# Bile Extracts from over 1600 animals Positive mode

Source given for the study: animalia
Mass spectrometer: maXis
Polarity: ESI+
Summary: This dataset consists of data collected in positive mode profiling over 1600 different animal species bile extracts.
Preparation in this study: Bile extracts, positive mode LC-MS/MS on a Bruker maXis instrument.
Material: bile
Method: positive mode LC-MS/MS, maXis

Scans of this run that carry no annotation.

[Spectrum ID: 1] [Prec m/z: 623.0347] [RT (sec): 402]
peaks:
	623.0325(75)
	558.0192(31)
	540.9976(10)
	540.0056(100)
	477.9898(40)
	475.9898(21)
	455.9807(20)
	415.9728(14)
	413.9764(11)
	393.9698(20)
	351.9593(8)
	331.9532(7)
	328.2292(15)
	327.2262(94)
	322.2620(9)
	321.2380(21)
	289.9407(9)
	184.0697(78)
END

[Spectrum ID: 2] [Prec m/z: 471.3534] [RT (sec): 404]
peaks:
	471.3516(86)
	469.3354(22)
	469.2801(11)
	454.3407(11)
	426.3495(13)
	425.3564(46)
	382.3292(9)
	338.2982(12)
	326.3007(13)
	294.3206(9)
	204.0582(13)
	190.1562(16)
	186.0785(10)
	184.0697(26)
	175.0841(22)
	160.0519(10)
	158.0574(100)
	130.0602(19)
END

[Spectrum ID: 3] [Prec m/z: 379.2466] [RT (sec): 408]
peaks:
	379.2443(100)
	377.3866(52)
	377.2523(55)
	345.3234(9)
	336.2222(12)
	307.2225(11)
	277.0680(13)
	265.0822(13)
	251.1220(21)
	219.1906(10)
	217.1800(11)
	195.1386(10)
	184.0692(37)
	183.1130(15)
	171.1109(14)
	159.1107(13)
	147.1172(19)
	145.0986(10)
END

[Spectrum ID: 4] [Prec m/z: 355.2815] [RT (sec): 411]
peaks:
	274.1829(17)
	263.2294(28)
	245.2248(13)
	195.0865(14)
	189.1563(15)
	185.0712(14)
	184.0727(100)
	182.0813(34)
	175.1143(15)
	163.1466(12)
	147.1124(17)
	135.1079(17)
	133.0967(26)
	121.0973(19)
	111.0741(13)
	109.0968(34)
	107.0827(17)
	95.0799(20)
END

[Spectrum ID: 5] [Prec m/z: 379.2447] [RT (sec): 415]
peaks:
	379.2455(100)
	377.2675(33)
	377.1972(8)
	363.2913(5)
	360.2488(4)
	347.2639(4)
	338.2337(6)
	336.3567(16)
	287.2138(4)
	224.2034(4)
	191.0860(4)
	184.0698(9)
	160.0445(4)
	145.0955(6)
	135.0690(4)
	123.1143(8)
	109.0974(11)
	95.0779(4)
END

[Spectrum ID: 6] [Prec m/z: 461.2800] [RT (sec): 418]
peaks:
	461.2789(100)
	459.3527(1)
	459.2939(1)
	459.2716(2)
	458.3313(2)
	444.3158(1)
	419.3396(1)
	417.3002(1)
	356.1872(1)
	253.1901(1)
	196.1010(1)
	196.0551(1)
	192.0651(1)
	184.0694(2)
	169.0253(1)
	165.0444(1)
	161.1341(1)
	133.1049(1)
END

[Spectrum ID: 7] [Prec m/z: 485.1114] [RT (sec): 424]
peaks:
	485.1134(100)
	483.3391(5)
	483.3066(5)
	482.3983(4)
	437.3045(8)
	376.1782(4)
	375.1689(27)
	319.1071(25)
	311.3090(5)
	301.0650(6)
	263.0446(13)
	225.0417(7)
	224.0631(5)
	215.0438(7)
	184.0712(44)
	139.0793(5)
	124.9955(9)
	104.1009(13)
END

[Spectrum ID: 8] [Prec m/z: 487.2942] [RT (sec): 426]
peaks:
	487.2981(100)
	485.4188(5)
	485.3664(5)
	485.1124(13)
	485.0652(4)
	484.3326(5)
	375.1663(12)
	333.1755(5)
	319.1081(12)
	263.0377(10)
	262.1396(3)
	191.1364(5)
	187.1203(3)
	184.0684(5)
	158.0461(4)
	140.0671(4)
	139.1097(4)
	109.0922(4)
END

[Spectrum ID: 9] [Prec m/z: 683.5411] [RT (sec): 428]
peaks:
	681.4550(5)
	681.4150(4)
	680.4948(4)
	379.2624(4)
	377.2732(4)
	373.2074(6)
	363.2697(6)
	355.2755(4)
	354.2637(15)
	353.2646(70)
	353.1634(5)
	351.2224(5)
	347.2615(4)
	345.2408(4)
	331.2134(5)
	327.2197(4)
	185.0800(4)
	184.0694(100)
END

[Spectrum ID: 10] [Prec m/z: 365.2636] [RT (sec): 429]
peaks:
	365.2635(100)
	363.2375(22)
	349.2997(5)
	348.3135(6)
	334.2386(6)
	327.2308(16)
	216.0738(5)
	204.1456(6)
	184.0698(13)
	167.0235(5)
	159.1126(6)
	155.0649(5)
	145.1008(10)
	135.1087(6)
	119.0803(8)
	112.0689(6)
	109.0608(7)
	107.0687(5)
END

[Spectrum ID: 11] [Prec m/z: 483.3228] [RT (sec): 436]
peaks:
	465.3106(6)
	437.3177(17)
	419.3061(8)
	404.3270(6)
	403.3292(22)
	376.3401(8)
	375.3364(28)
	324.2715(6)
	268.2992(7)
	216.0506(11)
	215.0460(100)
	197.0359(14)
	184.0710(12)
	169.0392(25)
	165.0614(14)
	141.0613(15)
	138.0511(12)
	104.1032(9)
END

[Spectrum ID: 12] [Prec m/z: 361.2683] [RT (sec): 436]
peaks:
	359.2703(37)
	279.2293(40)
	271.1947(38)
	264.2636(37)
	255.1696(39)
	250.1214(49)
	239.1781(39)
	185.1043(36)
	184.0734(100)
	157.1010(48)
	152.1419(60)
	150.0708(48)
	147.0001(36)
	140.9900(44)
	124.9969(40)
	108.0886(44)
	107.0718(38)
	95.0804(73)
END

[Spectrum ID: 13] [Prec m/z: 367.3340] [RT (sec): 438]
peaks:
	367.3335(21)
	327.2248(22)
	241.1965(21)
	229.1908(18)
	213.1602(26)
	199.1387(21)
	187.1442(22)
	184.0732(100)
	175.1450(20)
	161.1272(36)
	159.1132(66)
	157.0975(25)
	147.1144(22)
	145.0979(31)
	133.0993(21)
	131.0831(29)
	123.1146(19)
	105.0599(18)
END

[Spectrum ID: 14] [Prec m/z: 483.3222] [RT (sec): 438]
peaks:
	437.3174(19)
	419.3080(9)
	403.3279(24)
	376.3386(9)
	375.3353(35)
	324.2684(9)
	264.2674(7)
	216.0493(9)
	215.0453(100)
	197.0346(19)
	184.0710(17)
	169.0406(20)
	165.0620(14)
	141.0610(13)
	140.0688(8)
	138.0511(11)
	137.0627(6)
	104.1002(16)
END

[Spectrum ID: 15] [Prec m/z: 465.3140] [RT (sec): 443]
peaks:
	465.3169(16)
	463.3086(13)
	437.2997(9)
	390.3592(11)
	389.3538(45)
	350.2508(15)
	292.2976(28)
	279.2863(9)
	278.2795(36)
	278.2172(10)
	264.2640(11)
	223.1284(12)
	199.0514(29)
	184.0708(25)
	170.0389(20)
	169.0395(100)
	141.0422(29)
	126.0322(9)
END

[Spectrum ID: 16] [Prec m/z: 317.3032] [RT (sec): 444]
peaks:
	265.2714(20)
	264.2665(56)
	250.2503(5)
	237.2343(3)
	236.2331(6)
	200.1984(6)
	186.0776(4)
	185.0747(6)
	184.0691(100)
	177.0879(3)
	173.1410(3)
	166.0902(4)
	159.1146(4)
	150.9308(3)
	131.0860(3)
	124.9950(12)
	124.1179(3)
	96.0788(3)
END

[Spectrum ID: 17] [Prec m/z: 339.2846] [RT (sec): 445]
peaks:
	339.2853(100)
	278.2042(9)
	277.2143(19)
	184.0724(11)
	180.1465(14)
	179.1422(26)
	165.1211(16)
	163.1128(9)
	161.1291(17)
	151.1089(17)
	149.1273(14)
	147.1137(12)
	135.1111(24)
	133.0968(9)
	109.0960(15)
	107.0788(13)
	95.0810(13)
	95.0444(9)
END

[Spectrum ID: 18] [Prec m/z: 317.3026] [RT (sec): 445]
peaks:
	265.2780(13)
	265.2536(6)
	265.2115(3)
	264.2664(27)
	236.2318(10)
	209.2051(3)
	194.1890(3)
	186.1145(3)
	185.0673(7)
	184.0693(100)
	183.9916(4)
	124.9944(15)
	121.0984(7)
	118.0716(3)
	111.0807(3)
	107.0782(9)
	97.0915(6)
	97.0574(7)
END

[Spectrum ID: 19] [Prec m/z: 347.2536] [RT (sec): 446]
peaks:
	347.2554(100)
	345.2498(14)
	345.1758(6)
	305.3258(4)
	263.2001(4)
	245.1313(4)
	214.9489(4)
	192.1402(4)
	191.1739(6)
	184.0800(8)
	179.1364(4)
	135.1024(4)
	130.9565(3)
	121.0899(4)
	119.0814(4)
	105.0630(6)
	96.0846(4)
END

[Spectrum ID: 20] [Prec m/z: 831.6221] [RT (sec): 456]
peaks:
	516.3271(4)
	515.3256(11)
	491.3141(9)
	490.3128(30)
	489.3090(100)
	367.3071(2)
	366.3031(14)
	365.2991(69)
	199.0495(3)
	184.0692(13)
END

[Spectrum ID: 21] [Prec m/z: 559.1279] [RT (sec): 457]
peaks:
	559.1284(100)
	557.3889(1)
	557.3527(2)
	556.3917(1)
	501.3415(1)
	369.3489(1)
	357.0674(1)
	355.0582(1)
	301.0591(1)
	287.0055(2)
	281.1365(2)
	266.2800(1)
	265.2671(2)
	264.2643(2)
	227.0341(1)
	225.0390(1)
	223.0582(1)
	184.0699(1)
END

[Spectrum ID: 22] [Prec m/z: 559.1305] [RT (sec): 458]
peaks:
	559.1307(100)
	557.3741(4)
	557.3076(4)
	556.3882(3)
	556.3641(2)
	301.0574(2)
	267.1168(5)
	266.2768(2)
	265.2657(3)
	264.2677(4)
	249.0991(2)
	227.0414(3)
	226.0362(4)
	225.0418(2)
	223.0594(2)
	184.0708(2)
	175.1458(2)
	135.1106(2)
END

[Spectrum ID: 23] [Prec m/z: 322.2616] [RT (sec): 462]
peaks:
	284.2960(5)
	265.2465(8)
	264.2680(13)
	261.1834(4)
	251.2528(9)
	250.2492(25)
	250.2071(4)
	247.2381(10)
	191.1400(5)
	185.0776(5)
	184.0700(100)
	163.1443(5)
	153.1287(4)
	149.1256(6)
	135.1150(10)
	124.9938(7)
	121.0972(4)
	97.0958(5)
END

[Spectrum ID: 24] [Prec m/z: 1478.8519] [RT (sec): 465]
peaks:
	701.5709(4)
	700.5700(7)
	684.5631(3)
	683.5620(14)
	682.5601(30)
	539.5199(6)
	538.5176(17)
	522.5107(6)
	521.5139(42)
	520.5074(100)
	520.3923(5)
	502.4936(9)
	471.1734(3)
	325.1130(16)
	309.1159(9)
	273.0956(4)
	264.2674(12)
	163.0564(12)
END

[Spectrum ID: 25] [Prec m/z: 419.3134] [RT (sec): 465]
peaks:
	419.3103(100)
	417.2966(15)
	414.6669(13)
	401.3405(10)
	255.1678(9)
	203.1787(10)
	199.1506(14)
	187.1399(9)
	184.0689(13)
	184.0454(9)
	159.1147(11)
	157.1039(14)
	154.9969(11)
	147.1158(12)
	119.0825(12)
	109.0956(9)
	98.9785(16)
	95.0729(10)
END

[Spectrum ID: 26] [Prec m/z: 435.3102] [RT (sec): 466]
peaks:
	435.3042(100)
	433.3275(26)
	433.2860(12)
	405.2874(19)
	403.3189(7)
	391.2819(5)
	378.2984(8)
	378.2701(5)
	377.2924(51)
	275.0966(5)
	264.2691(7)
	245.2203(6)
	235.1649(5)
	178.1225(5)
	149.1321(4)
	121.0998(7)
	111.1126(5)
	109.0948(4)
END

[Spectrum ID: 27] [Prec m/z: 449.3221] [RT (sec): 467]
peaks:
	449.3235(100)
	447.3444(20)
	447.3145(12)
	447.2691(8)
	446.3100(5)
	430.3391(5)
	403.2899(5)
	397.3047(5)
	379.2826(4)
	377.2770(4)
	361.2967(5)
	277.2141(5)
	184.0702(5)
	159.1145(7)
	155.0220(5)
	151.0697(4)
	149.1276(4)
	109.0924(6)
END

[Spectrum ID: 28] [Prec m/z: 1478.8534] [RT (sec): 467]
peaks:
	700.5747(8)
	684.5894(5)
	683.5603(12)
	682.5547(23)
	539.5233(11)
	538.5242(19)
	522.5021(10)
	521.5090(37)
	521.4244(5)
	520.5069(100)
	520.3664(5)
	502.4959(8)
	325.1121(20)
	310.1158(5)
	309.1167(13)
	264.2676(19)
	184.0671(8)
	163.0576(13)
END

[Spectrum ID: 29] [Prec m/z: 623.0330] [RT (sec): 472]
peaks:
	623.0338(89)
	621.4636(14)
	621.4099(10)
	558.0195(31)
	541.0123(15)
	540.0065(100)
	477.9887(36)
	475.9895(21)
	455.9881(23)
	437.3029(11)
	415.9744(17)
	413.9776(10)
	393.9679(20)
	351.9626(9)
	331.9488(15)
	329.9560(8)
	289.9391(9)
	184.0718(10)
END

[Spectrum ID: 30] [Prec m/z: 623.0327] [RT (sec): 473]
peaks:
	623.0297(100)
	621.4510(12)
	621.4108(11)
	558.0146(39)
	540.9974(11)
	540.0056(100)
	477.9902(37)
	475.9922(23)
	455.9869(20)
	437.2905(8)
	415.9685(14)
	413.9687(17)
	395.9625(10)
	393.9705(28)
	351.9568(9)
	349.9625(8)
	331.9499(11)
	184.0692(7)
END

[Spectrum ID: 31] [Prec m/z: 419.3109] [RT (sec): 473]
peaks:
	419.3130(100)
	417.3281(22)
	416.3402(7)
	321.1393(7)
	303.2323(9)
	264.2657(7)
	199.1443(7)
	185.1271(10)
	184.0728(15)
	183.1135(7)
	178.0517(7)
	159.1058(7)
	155.0085(14)
	147.1060(8)
	145.1020(8)
	143.0797(9)
	121.0922(7)
	107.0638(6)
END

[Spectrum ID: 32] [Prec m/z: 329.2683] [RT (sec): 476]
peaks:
	265.2691(12)
	264.2659(52)
	236.2327(6)
	228.2297(2)
	185.0721(7)
	184.0699(100)
	124.9955(9)
END

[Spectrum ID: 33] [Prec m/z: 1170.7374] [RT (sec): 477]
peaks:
	1152.7356(3)
	1006.6733(2)
	698.5196(3)
	697.5245(6)
	683.5638(8)
	682.5557(17)
	538.5129(5)
	522.5174(7)
	521.5105(41)
	520.5055(100)
	504.5100(3)
	503.5005(6)
	502.4952(16)
	490.4977(3)
	282.2774(6)
	265.2696(10)
	264.2661(50)
	184.0715(3)
END

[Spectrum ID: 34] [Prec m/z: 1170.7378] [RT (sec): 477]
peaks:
	1152.7358(3)
	698.5298(4)
	697.5260(10)
	683.5608(7)
	682.5624(16)
	638.4522(4)
	538.5198(5)
	522.5150(8)
	521.5121(37)
	520.5062(100)
	503.4982(7)
	502.4960(17)
	490.4992(3)
	282.2780(7)
	265.2678(10)
	264.2659(52)
	252.2645(2)
	184.0713(3)
END

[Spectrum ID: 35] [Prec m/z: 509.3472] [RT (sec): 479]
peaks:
	507.3649(100)
	506.3506(13)
	475.3458(9)
	433.2858(14)
	405.3203(29)
	391.2771(11)
	349.2675(21)
	265.1827(18)
	264.2617(18)
	225.1135(43)
	212.0947(13)
	211.0911(39)
	209.1171(13)
	195.0983(13)
	195.0610(12)
	184.0707(66)
	139.0347(10)
	104.1006(26)
END

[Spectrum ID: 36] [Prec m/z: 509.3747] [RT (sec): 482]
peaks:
	509.3773(100)
	507.3615(38)
	506.3550(15)
	407.2966(8)
	405.2889(8)
	379.2310(8)
	295.1841(9)
	293.2138(7)
	264.2686(8)
	239.0859(9)
	225.1069(15)
	211.0943(10)
	185.0722(8)
	184.0705(52)
	183.0616(10)
	139.0336(22)
	124.9931(8)
	104.0998(25)
END

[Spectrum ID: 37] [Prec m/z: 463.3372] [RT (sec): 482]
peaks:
	463.3395(100)
	461.3462(32)
	460.3694(3)
	441.3173(5)
	423.3210(6)
	375.2180(3)
	363.2531(4)
	361.2648(5)
	347.2589(4)
	225.0412(5)
	221.1339(4)
	184.0687(8)
	170.1115(3)
	155.0231(3)
	153.0480(5)
	151.1099(4)
	121.0967(6)
	119.0791(4)
END

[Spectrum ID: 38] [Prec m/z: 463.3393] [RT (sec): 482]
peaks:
	463.3431(100)
	461.4313(7)
	461.3437(34)
	461.2786(9)
	461.2342(4)
	448.3043(6)
	432.3388(4)
	423.3308(11)
	401.2591(5)
	391.2606(5)
	361.2665(4)
	349.2614(4)
	320.2639(4)
	253.1866(5)
	196.0995(5)
	184.0753(8)
	155.0137(5)
	109.0994(6)
END

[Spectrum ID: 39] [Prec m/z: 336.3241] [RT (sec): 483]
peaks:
	334.2864(3)
	265.2678(9)
	265.2359(3)
	264.2668(53)
	257.2624(7)
	256.2610(100)
	256.1821(2)
	236.2365(5)
	228.2314(3)
	185.0715(3)
	184.0708(98)
	124.9960(13)
	102.0871(3)
	98.9798(3)
END

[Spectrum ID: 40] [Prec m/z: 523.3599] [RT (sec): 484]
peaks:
	523.3594(100)
	521.3702(35)
	520.3746(13)
	520.3296(8)
	421.2999(14)
	419.3431(5)
	405.2856(7)
	363.2573(5)
	293.1775(6)
	281.1425(5)
	267.1187(9)
	253.1057(5)
	225.0735(6)
	223.1319(9)
	223.0894(6)
	211.0900(15)
	195.0813(9)
	184.0695(23)
END

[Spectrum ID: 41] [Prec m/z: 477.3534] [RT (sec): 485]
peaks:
	477.3521(100)
	475.3849(19)
	475.3071(24)
	474.4335(6)
	474.3079(8)
	459.3323(6)
	406.3128(8)
	405.2844(7)
	377.2687(7)
	280.2506(9)
	277.2003(6)
	265.2675(9)
	264.2687(19)
	235.1642(6)
	211.0925(7)
	184.0728(25)
	183.1176(7)
	155.0199(7)
END

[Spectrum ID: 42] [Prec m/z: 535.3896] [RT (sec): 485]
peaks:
	535.3956(100)
	533.3763(75)
	533.3063(8)
	532.4050(9)
	421.3127(10)
	405.3322(9)
	282.2676(17)
	282.2302(9)
	264.2632(88)
	252.2634(9)
	195.0993(7)
	186.0725(9)
	184.0646(9)
	165.0590(9)
	147.1091(7)
	144.0631(13)
	138.0531(9)
	104.1016(12)
END

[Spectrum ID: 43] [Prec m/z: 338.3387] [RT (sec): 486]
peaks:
	338.3434(3)
	336.3164(2)
	266.2765(2)
	265.2673(8)
	264.2659(44)
	257.2609(7)
	256.2612(29)
	236.2338(8)
	228.2331(3)
	185.0724(6)
	184.0701(100)
	124.9956(17)
	98.9811(3)
END

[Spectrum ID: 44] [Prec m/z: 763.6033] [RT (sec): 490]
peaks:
	761.5241(3)
	697.5293(5)
	638.4460(6)
	514.4531(4)
	414.2637(2)
	413.2642(15)
	395.3001(5)
	394.2976(25)
	393.2955(100)
	377.2982(13)
	375.3240(7)
	375.2497(2)
	301.1355(3)
	281.1699(6)
	185.0763(5)
	184.0696(61)
END

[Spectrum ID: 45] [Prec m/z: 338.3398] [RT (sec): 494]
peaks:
	338.3382(8)
	321.3103(6)
	303.3018(7)
	265.2687(9)
	264.2674(46)
	256.2571(5)
	236.2371(5)
	185.0753(6)
	184.0707(100)
	163.1453(5)
	149.1339(6)
	135.1122(14)
	124.9949(13)
	121.0955(10)
	111.1125(5)
	109.0963(6)
	97.0951(8)
	95.0794(8)
END

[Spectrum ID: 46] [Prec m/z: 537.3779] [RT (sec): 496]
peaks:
	537.3764(100)
	535.4033(55)
	534.3908(19)
	496.2874(16)
	495.2989(44)
	475.3553(12)
	323.1959(13)
	284.2959(16)
	282.2763(22)
	267.1151(15)
	265.2723(18)
	264.2651(71)
	256.2672(18)
	225.1090(12)
	209.1149(23)
	195.0951(15)
	185.0686(17)
	184.0693(72)
END

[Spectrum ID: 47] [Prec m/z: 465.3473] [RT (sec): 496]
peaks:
	465.3487(36)
	463.3806(6)
	463.3295(8)
	462.3351(3)
	434.3190(21)
	433.3215(37)
	419.3286(4)
	407.3333(5)
	406.3258(27)
	405.3233(100)
	405.2328(6)
	350.2487(7)
	264.2716(5)
	250.2501(16)
	210.0807(3)
	195.0885(5)
	184.0696(3)
	182.0777(6)
END

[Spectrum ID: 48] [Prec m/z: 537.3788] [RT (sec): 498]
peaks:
	535.4002(88)
	534.3901(25)
	495.2846(13)
	435.3060(16)
	433.3257(17)
	296.1432(14)
	282.2714(15)
	267.1350(16)
	264.2700(63)
	253.1443(12)
	253.1018(13)
	225.1045(17)
	223.1340(28)
	211.0933(12)
	209.1142(26)
	184.0699(100)
	142.1194(14)
	105.0652(12)
END

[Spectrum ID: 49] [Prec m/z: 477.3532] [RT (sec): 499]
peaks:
	477.3524(100)
	475.3682(73)
	475.2896(9)
	474.3951(11)
	474.3617(9)
	457.3325(6)
	447.3145(6)
	439.2956(7)
	435.2809(6)
	433.3191(14)
	424.3098(6)
	405.3246(23)
	405.2622(9)
	339.1877(7)
	264.2698(11)
	263.1749(6)
	181.0446(8)
	137.1281(11)
END

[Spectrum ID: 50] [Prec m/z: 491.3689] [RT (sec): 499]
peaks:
	491.3690(100)
	489.3894(31)
	489.3248(12)
	488.3517(20)
	472.3695(6)
	459.3272(11)
	451.2956(6)
	431.3284(6)
	389.2982(6)
	270.2415(12)
	265.0854(5)
	207.1298(6)
	205.1298(5)
	195.0951(5)
	193.0648(6)
	184.0724(11)
	163.0633(4)
	119.0777(6)
END

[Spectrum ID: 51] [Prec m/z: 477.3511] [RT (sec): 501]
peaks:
	477.3531(100)
	475.3795(46)
	475.3322(23)
	474.3738(8)
	437.3357(5)
	435.3293(8)
	435.2978(8)
	405.3297(6)
	405.3008(6)
	405.2556(6)
	376.7061(5)
	320.2312(5)
	264.2628(10)
	253.1421(7)
	221.1503(5)
	181.1076(5)
	179.0758(5)
	137.0505(5)
END

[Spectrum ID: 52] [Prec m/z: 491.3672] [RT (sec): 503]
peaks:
	491.3698(100)
	489.5108(4)
	489.3901(30)
	489.3003(6)
	488.3756(7)
	451.3408(7)
	449.3380(4)
	433.3276(6)
	431.3254(4)
	407.3467(3)
	406.3239(4)
	405.3068(10)
	237.1294(3)
	184.0675(5)
	183.1748(3)
	135.0762(5)
	132.0845(3)
	107.0832(5)
END

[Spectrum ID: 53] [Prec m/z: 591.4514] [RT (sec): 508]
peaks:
	591.4520(100)
	589.4435(53)
	589.3198(5)
	588.4981(3)
	588.4639(4)
	588.4244(4)
	337.2275(4)
	336.2207(5)
	335.2199(29)
	335.1696(4)
	317.2080(9)
	307.1911(4)
	295.1524(4)
	265.1620(4)
	253.1441(5)
	235.1267(4)
	195.0957(8)
	159.1154(4)
END

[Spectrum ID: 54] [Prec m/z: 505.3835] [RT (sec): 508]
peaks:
	505.3885(100)
	503.5165(6)
	503.4059(21)
	503.3596(20)
	503.2965(6)
	502.3912(8)
	463.3502(11)
	417.3215(7)
	349.2658(9)
	284.3184(5)
	266.2686(5)
	264.2681(8)
	251.1308(6)
	195.0947(25)
	184.0786(6)
	184.0606(6)
	137.0919(5)
	119.0828(6)
END

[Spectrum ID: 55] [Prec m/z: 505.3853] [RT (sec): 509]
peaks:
	505.3852(100)
	503.5414(4)
	503.4030(26)
	502.5001(4)
	502.3833(5)
	463.3573(5)
	449.2468(5)
	421.3387(5)
	284.3252(7)
	264.2657(7)
	264.2386(4)
	256.2969(6)
	249.1453(8)
	235.1599(4)
	195.0959(12)
	184.0733(11)
	179.0662(4)
	135.1082(4)
END

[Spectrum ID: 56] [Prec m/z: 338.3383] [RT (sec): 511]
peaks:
	338.3366(42)
	321.3135(3)
	265.2658(10)
	264.2661(28)
	254.2452(3)
	250.2505(5)
	236.2361(7)
	191.1790(3)
	185.0760(5)
	184.0702(100)
	184.0024(3)
	150.1299(3)
	135.1133(3)
	125.0899(3)
	124.9925(13)
	123.1140(4)
	121.0966(5)
	97.0949(5)
END

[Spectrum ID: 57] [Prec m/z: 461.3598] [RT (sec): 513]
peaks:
	459.4732(16)
	459.3677(98)
	458.4895(20)
	419.2883(14)
	405.3120(15)
	403.3086(21)
	389.3213(14)
	341.3027(25)
	299.0631(37)
	282.2711(16)
	265.2723(13)
	264.2669(100)
	239.1717(16)
	225.0487(15)
	206.0882(14)
	200.1897(15)
	163.1455(16)
	151.0707(19)
END

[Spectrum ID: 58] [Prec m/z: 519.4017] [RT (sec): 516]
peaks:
	519.4013(100)
	517.3844(14)
	517.3157(4)
	516.4308(2)
	477.3519(2)
	447.3524(2)
	447.2763(2)
	433.3668(2)
	270.3087(3)
	265.2696(2)
	264.2678(5)
	253.1288(2)
	225.1008(2)
	196.1006(2)
	195.0970(6)
	184.0739(3)
	167.0569(2)
	165.0703(2)
END

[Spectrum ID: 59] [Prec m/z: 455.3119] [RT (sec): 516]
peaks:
	455.3152(100)
	453.3511(12)
	453.3035(9)
	452.3482(8)
	393.3120(8)
	386.3375(6)
	329.1745(13)
	329.1066(5)
	315.1510(20)
	170.9819(6)
	135.1166(8)
	123.0377(5)
END

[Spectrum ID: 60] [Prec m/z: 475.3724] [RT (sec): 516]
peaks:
	473.4592(28)
	473.3798(100)
	473.3331(58)
	472.4724(23)
	472.3820(21)
	459.3399(41)
	444.3533(23)
	442.3722(23)
	431.3478(22)
	406.3341(23)
	403.3504(29)
	363.2840(21)
	264.2684(26)
	264.2456(25)
	181.0795(21)
	156.1205(23)
	135.1013(22)
	97.0950(21)
END

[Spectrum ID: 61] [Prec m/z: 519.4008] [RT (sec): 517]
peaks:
	519.4003(100)
	517.4246(25)
	517.3854(25)
	516.4200(5)
	459.3668(5)
	435.3305(3)
	419.3179(4)
	418.3412(3)
	417.3403(3)
	283.2780(3)
	283.2417(3)
	282.2753(5)
	265.2719(7)
	264.2636(28)
	252.2662(4)
	207.0896(3)
	195.0871(6)
	181.0783(3)
END

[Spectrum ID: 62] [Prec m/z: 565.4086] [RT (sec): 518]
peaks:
	565.4099(100)
	563.4256(48)
	562.4222(15)
	463.3410(10)
	433.3191(19)
	406.3297(7)
	405.3263(11)
	379.2602(7)
	295.1572(8)
	282.2874(7)
	281.1396(11)
	279.1914(8)
	253.1021(7)
	251.1573(10)
	225.1084(16)
	209.1098(9)
	195.1005(13)
	139.0310(7)
END

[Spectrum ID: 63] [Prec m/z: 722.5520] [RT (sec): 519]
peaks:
	722.5522(100)
	720.5223(3)
	720.4356(1)
	719.5338(3)
	719.4402(1)
	691.5502(1)
	690.5673(1)
	542.4975(1)
	542.4545(1)
	539.5295(1)
	465.2636(1)
	369.3241(1)
	203.0547(1)
	185.0744(1)
	184.0695(14)
	184.0186(1)
	146.9738(1)
END

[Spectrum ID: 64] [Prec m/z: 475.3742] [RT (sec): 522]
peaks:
	475.3759(100)
	473.4757(3)
	473.3788(19)
	473.3039(3)
	472.4785(7)
	444.3250(3)
	442.3390(4)
	416.3725(3)
	403.3684(3)
	318.2935(4)
	264.2630(13)
	250.2504(57)
	238.2505(6)
	236.2415(4)
	222.2238(5)
	209.1223(5)
	149.1271(3)
	109.0973(3)
END

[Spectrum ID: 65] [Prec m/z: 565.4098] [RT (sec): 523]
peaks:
	563.4245(100)
	562.4464(21)
	461.3569(20)
	433.3260(20)
	405.3229(18)
	365.2621(16)
	281.2791(14)
	251.1576(18)
	240.1180(16)
	225.1049(17)
	223.1239(21)
	223.0937(14)
	209.1125(35)
	195.1002(18)
	195.0588(27)
	182.0768(14)
	181.0820(22)
	153.0531(15)
END

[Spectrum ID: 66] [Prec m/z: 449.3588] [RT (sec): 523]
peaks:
	449.3575(100)
	447.3854(4)
	447.3279(5)
	447.2873(4)
	434.2940(3)
	433.3163(4)
	407.3174(4)
	406.3269(6)
	405.3281(7)
	364.2698(3)
	364.2445(3)
	363.3137(3)
	307.2194(2)
	195.0651(2)
	185.1255(2)
	163.1509(2)
	149.0199(5)
	140.0773(3)
END

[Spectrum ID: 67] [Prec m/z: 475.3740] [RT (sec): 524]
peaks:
	475.3762(100)
	473.3921(36)
	473.3530(19)
	472.4831(14)
	459.3402(7)
	446.3495(6)
	445.3677(6)
	444.3348(6)
	405.2985(7)
	376.3166(6)
	333.3226(6)
	264.2523(11)
	262.2480(7)
	252.2563(6)
	250.2519(38)
	250.2205(13)
	176.1385(9)
	165.0834(8)
END

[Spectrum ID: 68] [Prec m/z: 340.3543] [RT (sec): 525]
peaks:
	340.3524(100)
	338.3413(7)
	321.3167(2)
	264.2608(7)
	228.2288(2)
	214.2069(2)
	184.1651(2)
	184.0719(8)
	158.1472(1)
	153.1376(1)
	125.0931(1)
	124.9971(1)
	116.0887(1)
	111.1044(1)
	109.0962(2)
	102.0843(4)
	102.0623(2)
	100.0717(3)
END

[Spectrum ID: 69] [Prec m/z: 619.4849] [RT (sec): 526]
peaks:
	619.4848(100)
	617.4725(80)
	616.4634(28)
	558.0158(21)
	540.0104(58)
	477.9934(30)
	475.9934(9)
	455.9827(8)
	415.9707(10)
	413.9784(14)
	393.9712(15)
	336.2219(7)
	335.2162(43)
	331.9495(8)
	289.9430(10)
	264.2670(10)
	236.2347(17)
	195.0918(7)
END

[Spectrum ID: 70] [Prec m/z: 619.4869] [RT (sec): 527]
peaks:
	619.4838(100)
	617.4643(68)
	616.4541(16)
	558.0168(22)
	540.0050(71)
	477.9920(26)
	475.9944(11)
	455.9828(9)
	415.9737(12)
	413.9847(8)
	393.9671(15)
	363.2531(23)
	336.2213(8)
	335.2165(60)
	331.9611(10)
	264.2700(8)
	236.2355(15)
	195.0954(21)
END

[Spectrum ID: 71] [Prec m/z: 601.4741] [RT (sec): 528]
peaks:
	601.4815(100)
	599.5864(14)
	599.5411(10)
	599.4525(51)
	598.6058(9)
	598.4745(7)
	584.4594(7)
	583.4677(18)
	383.3128(7)
	321.2387(23)
	320.2230(12)
	319.2203(21)
	319.1727(8)
	317.2061(28)
	301.2102(9)
	277.2031(7)
	236.2401(8)
	183.0623(7)
END

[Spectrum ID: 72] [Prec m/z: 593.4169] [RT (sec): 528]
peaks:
	593.4229(100)
	591.4551(45)
	590.4339(8)
	492.3791(4)
	491.3379(4)
	405.3088(6)
	363.2514(6)
	349.2507(4)
	299.0609(5)
	264.2683(14)
	237.1402(4)
	223.1275(4)
	211.0923(18)
	211.0570(5)
	209.0646(4)
	195.0959(6)
	167.0655(4)
	121.0970(5)
END

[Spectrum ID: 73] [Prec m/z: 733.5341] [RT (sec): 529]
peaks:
	733.5358(67)
	731.6128(3)
	731.5250(10)
	731.4655(5)
	730.5453(3)
	730.5106(3)
	439.3148(4)
	438.3037(33)
	438.2352(2)
	437.3016(100)
	437.2353(9)
	319.2269(2)
	184.0723(8)
	184.0514(3)
END

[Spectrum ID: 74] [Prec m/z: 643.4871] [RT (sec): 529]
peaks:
	643.4883(100)
	641.4732(39)
	640.4683(14)
	640.4219(13)
	387.2553(7)
	364.2459(9)
	363.2480(42)
	361.2280(6)
	359.2095(10)
	357.1976(7)
	357.1637(6)
	347.2536(6)
	345.2346(7)
	335.1946(6)
	333.1992(6)
	264.2657(20)
	223.1287(13)
	217.0810(11)
END
